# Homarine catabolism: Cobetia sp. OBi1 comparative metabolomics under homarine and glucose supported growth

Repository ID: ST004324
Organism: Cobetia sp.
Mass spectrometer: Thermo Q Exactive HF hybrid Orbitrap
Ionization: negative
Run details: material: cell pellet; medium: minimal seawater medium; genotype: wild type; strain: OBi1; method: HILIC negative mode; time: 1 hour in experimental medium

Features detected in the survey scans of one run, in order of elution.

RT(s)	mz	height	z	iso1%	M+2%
363	129.029	3.8e4	-	-	-
363	112.039	3.4e4	-	-	-
364	111.055	2.8e5	-	-	-
364	81.045	2.7e5	-	-	-
364	147.067	2.1e5	-	-	-
364	159.067	2.1e5	-	-	-
364	186.078	1.9e5	-	-	-
364	96.056	1.6e5	-	-	-
364	107.024	1.4e5	-	-	-
364	162.066	1.4e5	-	-	-
364	248.080	1.4e5	2	18	-
364	119.060	6.1e4	-	-	-
364	225.089	5.0e4	-	-	-
364	133.040	4.4e4	-	-	-
364	138.030	3.9e4	-	-	-
364	127.050	3.7e4	-	-	-
364	164.046	3.7e4	-	-	-
364	95.060	3.1e4	-	-	-
365	425.013	4.5e4	-	-	-
368	227.057	4.2e4	-	-	-
368	99.925	3.0e4	-	-	-
369	135.944	2.7e5	-	-	-
369	101.060	1.6e5	-	-	-
369	212.130	5.8e4	-	-	-
369	94.997	4.0e4	-	-	-
370	202.073	3.7e4	-	-	-
370	215.082	3.3e4	-	-	-
370	158.016	3.1e4	-	-	-
373	159.077	3.0e5	-	-	-
373	147.067	1.2e5	-	-	-
373	162.078	5.4e4	-	-	-
373	135.055	4.5e4	-	-	-
373	265.157	4.2e4	-	-	-
373	133.059	3.6e4	-	-	-
373	93.000	3.4e4	-	-	-
373	184.062	3.1e4	-	-	-
373	149.076	3.1e4	-	-	-
373	333.043	3.0e4	-	-	-
373	185.154	2.9e4	-	-	-
374	121.051	1.5e5	-	-	-
